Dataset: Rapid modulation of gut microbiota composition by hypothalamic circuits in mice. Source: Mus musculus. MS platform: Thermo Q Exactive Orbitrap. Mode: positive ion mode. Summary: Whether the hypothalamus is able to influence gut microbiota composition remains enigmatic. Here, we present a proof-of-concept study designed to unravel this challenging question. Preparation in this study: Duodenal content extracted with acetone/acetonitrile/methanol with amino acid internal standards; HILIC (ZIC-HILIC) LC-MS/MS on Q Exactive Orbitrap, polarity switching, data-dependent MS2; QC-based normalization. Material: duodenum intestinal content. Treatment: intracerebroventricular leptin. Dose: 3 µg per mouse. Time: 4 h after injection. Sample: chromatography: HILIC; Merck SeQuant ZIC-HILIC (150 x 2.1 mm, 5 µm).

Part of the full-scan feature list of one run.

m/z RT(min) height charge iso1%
402.198 3.82 2.4e5 1 39
465.285 3.82 2.3e5 - -
412.357 3.82 1.9e5 - -
316.186 3.82 1.6e5 - -
424.357 3.82 1.4e5 - -
144.175 3.82 1.4e5 - -
463.252 3.82 9.9e4 - -
442.266 3.82 9.5e4 - -
419.225 3.82 8.7e4 - -
498.325 3.82 5.4e4 - -
664.365 3.82 5.4e4 - -
548.325 3.82 5.4e4 - -
83.068 3.82 4.4e4 - -
407.192 3.82 4.0e4 - -
497.304 3.82 3.9e4 - -
182.190 3.87 1.5e6 - -
415.218 3.87 4.1e4 - -
416.388 3.92 6.5e5 - -
326.207 3.92 2.9e5 - -
83.081 3.92 1.9e5 - -
442.229 3.92 1.2e5 - -
389.185 3.92 8.5e4 - -
517.262 3.92 7.5e4 - -
371.192 3.92 7.5e4 - -
316.150 3.92 6.7e4 - -
71.060 3.92 3.6e4 - -
183.077 3.92 3.5e4 - -
114.128 3.92 3.3e4 - -
175.126 3.98 1.7e6 - -
464.282 3.98 6.2e5 - -
482.293 3.98 6.0e5 1 30
335.232 3.98 1.5e5 - -
349.248 3.98 1.2e5 - -
587.340 3.98 9.6e4 - -
403.164 3.98 7.7e4 - -
129.331 3.98 4.4e4 - -
569.329 3.98 3.8e4 - -
226.122 4.03 1.6e6 - -
155.154 4.03 2.8e5 - -
545.293 4.03 2.3e5 1 24
414.234 4.03 1.6e5 1 23
562.319 4.03 1.5e5 1 24
236.201 4.03 7.0e4 - -
211.108 4.03 6.8e4 - -
218.165 4.03 5.3e4 - -
384.186 4.03 4.9e4 - -
534.357 4.03 3.3e4 - -
212.118 4.09 5.2e5 - -
222.185 4.09 2.5e5 - -
186.221 4.09 1.3e5 - -
580.243 4.09 7.4e4 - -
95.057 4.09 4.6e4 - -
86.024 4.09 4.2e4 - -
526.264 4.09 3.8e4 - -
208.119 4.09 3.3e4 - -
122.096 4.14 9.1e5 1 8
173.132 4.14 9.1e5 - -
180.138 4.14 3.2e5 - -
227.139 4.14 3.1e5 - -
315.264 4.14 1.5e5 - -
601.318 4.14 1.2e5 - -
358.331 4.14 1.2e5 - -
165.127 4.14 9.7e4 - -
142.159 4.14 8.3e4 - -
503.316 4.14 7.3e4 - -
440.250 4.14 7.0e4 - -
346.197 4.14 5.1e4 - -
105.070 4.14 4.0e4 - -
150.128 4.14 3.6e4 - -
95.085 4.14 3.5e4 - -
496.272 4.19 4.0e5 1 31
514.283 4.19 3.2e5 1 31
661.318 4.19 2.5e5 1 34
104.053 4.19 2.0e5 - -
310.059 4.19 1.0e5 - -
329.182 4.19 7.6e4 - -
477.256 4.19 6.4e4 - -
346.322 4.19 5.2e4 - -
92.037 4.19 4.7e4 - -
81.064 4.19 4.3e4 - -
188.201 4.25 6.6e5 - -
515.315 4.25 6.1e5 1 22
446.399 4.25 4.0e5 - -
387.187 4.25 2.2e5 - -
375.187 4.25 1.6e5 - -
498.288 4.25 1.6e5 1 34
240.195 4.25 1.2e5 - -
326.109 4.25 1.2e5 - -
208.170 4.25 8.0e4 - -
478.261 4.25 6.7e4 - -
461.223 4.25 6.7e4 - -
252.149 4.25 3.7e4 - -
155.107 4.31 3.4e5 - -
781.379 4.31 2.5e5 - -
226.143 4.31 2.0e5 - -
767.400 4.31 1.6e5 - -
601.355 4.31 1.2e5 - -
261.108 4.31 9.2e4 - -
204.149 4.31 8.8e4 - -
359.192 4.31 7.8e4 - -
405.213 4.31 6.5e4 - -
238.143 4.31 4.4e4 - -
169.097 4.31 4.4e4 - -
100.076 4.36 1.4e6 - -
444.383 4.36 7.0e5 1 34
268.089 4.36 6.5e5 - -
84.057 4.36 5.9e5 - -
320.160 4.36 5.1e5 - -
414.336 4.36 2.6e5 - -
513.299 4.36 1.7e5 - -
219.097 4.36 1.4e5 - -
268.222 4.36 1.3e5 - -
141.113 4.36 1.2e5 - -
432.383 4.36 1.2e5 - -
301.248 4.36 1.1e5 - -
343.197 4.36 1.1e5 - -
187.108 4.36 1.1e5 - -
332.297 4.36 1.1e5 - -
485.271 4.36 9.4e4 - -
391.207 4.36 9.1e4 - -
417.234 4.36 9.0e4 - -
788.542 4.36 8.0e4 - -
294.227 4.36 6.9e4 - -
180.102 4.36 5.7e4 - -
148.091 4.36 5.2e4 - -
330.300 4.36 5.1e4 - -
124.087 4.36 4.7e4 - -
107.060 4.36 4.1e4 - -
181.133 4.36 3.2e4 - -
84.081 4.41 1.6e6 - -
269.101 4.41 1.0e6 - -
60.081 4.41 3.4e5 - -
764.543 4.41 3.3e5 1 51
312.130 4.41 3.0e5 - -
342.300 4.41 2.3e5 1 30
792.575 4.41 2.3e5 1 52
67.025 4.41 2.2e5 - -
442.367 4.41 2.1e5 1 29
357.213 4.41 1.6e5 - -
229.133 4.41 8.0e4 - -
106.052 4.41 8.0e4 - -
102.091 4.47 6.9e5 1 7
178.134 4.47 6.9e5 - -
272.160 4.47 5.3e5 - -
60.045 4.47 4.0e5 - -
767.562 4.47 3.2e5 - -
372.346 4.47 3.1e5 - -
373.208 4.47 3.1e5 - -
636.342 4.47 2.7e5 - -
83.040 4.47 2.6e5 - -
82.053 4.47 1.2e5 - -
105.074 4.47 6.7e4 - -
448.229 4.47 6.5e4 - -
360.165 4.47 6.3e4 - -
81.025 4.47 6.1e4 - -
86.071 4.47 5.2e4 - -
154.072 4.52 9.9e5 - -
83.058 4.52 7.1e5 - -
273.069 4.52 5.3e5 - -
883.554 4.52 3.8e5 - -
409.122 4.52 3.7e5 - -
273.096 4.52 2.5e5 - -
160.062 4.52 2.3e5 - -
68.270 4.52 2.2e5 - -
67.029 4.52 2.1e5 - -
197.078 4.52 1.9e5 - -
135.066 4.52 1.8e5 - -
182.103 4.52 1.7e5 - -
273.104 4.52 1.6e5 - -
692.367 4.52 1.4e5 - -
158.100 4.52 1.4e5 - -
119.033 4.52 1.3e5 - -
272.963 4.52 1.2e5 - -
345.176 4.52 1.1e5 - -
837.547 4.52 1.1e5 - -
94.040 4.52 9.7e4 - -
634.326 4.52 9.0e4 - -
226.165 4.52 6.0e4 - -
326.305 4.52 5.9e4 - -
137.038 4.58 1.4e6 1 14
274.081 4.58 1.4e6 - -
137.087 4.58 9.7e5 - -
137.054 4.58 9.6e5 - -
885.570 4.58 6.9e5 1 49
110.035 4.58 6.9e5 - -
119.035 4.58 5.6e5 - -
159.028 4.58 5.2e5 - -
175.002 4.58 2.4e5 - -
136.038 4.58 2.3e5 - -
324.289 4.58 1.2e5 - -
155.081 4.58 9.4e4 - -
788.374 4.58 9.1e4 - -
117.074 4.58 8.1e4 - -
295.066 4.58 7.2e4 - -
160.170 4.63 9.1e5 - -
650.321 4.63 6.5e5 1 34
480.354 4.63 6.1e5 - -
137.058 4.63 4.8e5 - -
67.042 4.63 4.7e5 - -
430.367 4.63 4.6e5 1 18
137.032 4.63 3.8e5 - -
401.239 4.63 1.8e5 - -
300.289 4.63 1.6e5 - -
190.134 4.63 1.5e5 - -
290.134 4.63 1.4e5 - -
293.185 4.63 1.4e5 - -
347.134 4.63 1.1e5 - -
195.149 4.63 1.1e5 - -
166.081 4.63 1.0e5 - -
440.351 4.63 8.8e4 - -
268.140 4.63 8.5e4 - -
74.096 4.68 1.2e6 1 6
652.337 4.68 1.2e6 1 36
182.154 4.68 1.0e6 - -
72.081 4.68 6.4e5 - -
766.559 4.68 5.9e5 - -
387.223 4.68 4.6e5 - -
250.104 4.68 3.8e5 - -
150.127 4.68 3.6e5 - -
166.123 4.68 3.3e5 - -
183.091 4.68 2.2e5 - -
272.100 4.68 2.2e5 - -
137.065 4.68 2.0e5 - -
115.123 4.68 1.5e5 - -
79.990 4.68 1.4e5 - -
428.351 4.68 1.1e5 - -
218.138 4.68 1.1e5 - -
284.080 4.68 9.2e4 - -
397.244 4.68 7.9e4 - -
488.271 4.68 6.9e4 - -
446.399 4.74 6.8e5 1 31
321.217 4.74 2.1e5 - -
331.095 4.74 1.6e5 - -
138.128 4.74 1.3e5 - -
330.300 4.74 8.7e4 - -
513.267 4.74 7.5e4 - -
518.281 4.74 7.4e4 - -
444.191 4.74 4.7e4 - -
369.213 4.79 2.4e5 - -
151.123 4.79 6.8e4 - -
172.060 4.85 1.0e6 - -
160.133 4.85 7.3e5 1 8
340.125 4.85 4.7e5 - -
171.076 4.85 4.1e5 - -
129.066 4.85 3.6e5 - -
211.069 4.85 2.3e5 - -
147.077 4.85 2.1e5 - -
84.044 4.85 2.1e5 - -
143.081 4.85 1.5e5 - -
302.171 4.85 1.3e5 - -
276.101 4.85 9.9e4 - -
589.351 4.85 5.8e4 - -
168.138 4.85 5.2e4 - -
301.248 4.85 5.1e4 - -
147.984 4.85 4.9e4 - -
152.058 4.85 4.7e4 - -
144.175 4.85 4.3e4 - -
168.065 4.90 8.4e5 1 8
229.154 4.90 6.2e5 1 15
390.321 4.90 4.7e5 1 20
148.036 4.90 4.2e5 - -
88.076 4.90 4.1e5 - -
361.171 4.90 3.8e5 - -
247.129 4.90 3.8e5 - -
98.060 4.90 3.5e5 - -
149.042 4.90 3.3e5 - -
148.049 4.90 3.3e5 - -
371.228 4.90 3.1e5 - -
229.118 4.90 2.8e5 - -
291.101 4.90 2.7e5 - -
150.055 4.90 2.5e5 - -
122.027 4.90 2.4e5 - -
148.048 4.90 2.2e5 - -
149.040 4.90 1.8e5 - -
124.076 4.90 1.7e5 - -
676.366 4.90 1.7e5 - -
428.250 4.90 1.6e5 - -
232.118 4.90 1.6e5 - -
430.229 4.90 1.4e5 - -
334.160 4.90 1.4e5 - -
503.246 4.90 1.3e5 - -
224.107 4.90 1.3e5 - -
542.245 4.90 1.2e5 - -
187.108 4.90 1.2e5 - -
147.994 4.90 1.2e5 - -
742.538 4.90 1.1e5 - -
130.061 4.90 1.1e5 - -
520.272 4.90 1.1e5 - -
419.213 4.90 1.0e5 - -
192.032 4.90 1.0e5 - -
164.054 4.90 9.9e4 - -
148.032 4.90 9.4e4 - -
474.255 4.90 9.4e4 - -
472.276 4.90 9.2e4 - -
389.182 4.90 9.0e4 - -
559.308 4.90 9.0e4 - -
190.084 4.90 8.9e4 - -
231.170 4.90 8.8e4 - -
184.060 4.90 8.2e4 - -
219.080 4.90 8.1e4 - -
228.196 4.90 7.6e4 - -
415.218 4.90 6.9e4 - -
199.144 4.90 6.8e4 - -
492.212 4.90 6.8e4 - -
279.170 4.90 6.5e4 - -
153.066 4.90 6.5e4 - -
126.066 4.90 6.4e4 - -
145.108 4.90 4.9e4 - -
146.027 4.90 4.4e4 - -
222.149 4.90 4.2e4 - -
87.055 4.90 4.1e4 - -
118.086 4.95 1.8e6 - -
131.016 4.95 6.3e5 - -
104.071 4.95 6.0e5 - -
79.029 4.95 5.0e5 - -
120.081 4.95 4.4e5 - -
60.045 4.95 4.3e5 - -
259.201 4.95 4.3e5 1 16
132.011 4.95 3.8e5 - -
210.091 4.95 3.8e5 - -
215.139 4.95 3.6e5 - -
274.139 4.95 3.4e5 1 18
62.060 4.95 1.8e5 - -
405.198 4.95 1.6e5 - -
102.037 4.95 1.6e5 - -
740.521 4.95 1.6e5 1 46
388.254 4.95 1.4e5 - -
122.084 4.95 1.4e5 - -
141.113 4.95 1.4e5 - -
188.074 4.95 1.4e5 - -
470.261 4.95 1.4e5 - -
718.537 4.95 1.2e5 - -
500.306 4.95 1.2e5 - -
258.145 4.95 1.2e5 - -
170.081 4.95 1.2e5 - -
409.244 4.95 1.2e5 - -
166.065 4.95 1.1e5 - -
310.165 4.95 1.0e5 - -
132.077 4.95 1.0e5 - -
263.139 4.95 9.9e4 - -
334.237 4.95 9.7e4 - -
306.279 4.95 9.5e4 - -
716.522 4.95 8.0e4 - -
123.117 4.95 7.7e4 - -
217.154 4.95 7.6e4 - -
128.070 4.95 7.6e4 - -
121.065 4.95 7.5e4 - -
444.245 4.95 7.4e4 - -
484.276 4.95 7.4e4 - -
91.058 4.95 5.7e4 - -
308.097 4.95 5.3e4 - -
269.149 4.95 5.0e4 - -
112.076 4.95 4.7e4 - -
165.102 4.95 4.4e4 - -
388.305 4.95 4.3e4 - -
249.054 4.95 4.2e4 - -
73.084 4.95 3.5e4 - -
167.081 4.95 3.3e4 - -
333.217 5.01 8.2e5 1 17
512.467 5.01 6.0e5 - -
432.383 5.01 3.5e5 - -
156.138 5.01 2.1e5 - -
208.064 5.01 2.0e5 - -
514.283 5.01 1.7e5 1 37
136.112 5.01 1.3e5 - -
127.087 5.01 1.2e5 - -
181.133 5.01 9.6e4 - -
142.086 5.01 8.7e4 - -
106.053 5.01 8.0e4 - -
558.222 5.01 7.5e4 - -
148.053 5.01 7.2e4 - -
336.101 5.01 7.0e4 - -
156.102 5.01 6.8e4 - -
458.260 5.01 6.1e4 - -
332.145 5.01 5.7e4 - -
456.405 5.06 1.4e6 - -
194.154 5.06 1.1e6 - -
472.342 5.06 3.3e5 - -
777.394 5.06 2.5e5 1 50
541.196 5.06 2.3e5 - -
293.113 5.06 1.5e5 - -
378.238 5.06 1.5e5 - -
205.097 5.06 1.1e5 - -
144.138 5.06 1.0e5 - -
154.061 5.06 9.6e4 - -
141.066 5.06 3.3e4 - -
245.077 5.12 1.8e6 1 10
113.035 5.12 1.3e6 - -
138.091 5.12 4.1e5 1 9
214.180 5.12 3.9e5 - -
442.388 5.12 3.0e5 - -
440.373 5.12 1.6e5 - -
450.358 5.17 1.2e6 1 30
102.091 5.17 8.9e5 - -
446.326 5.17 7.6e5 - -
154.038 5.17 5.7e5 - -
414.321 5.17 5.5e5 - -
110.035 5.17 3.6e5 - -
139.061 5.17 3.2e5 - -
154.025 5.17 2.5e5 - -
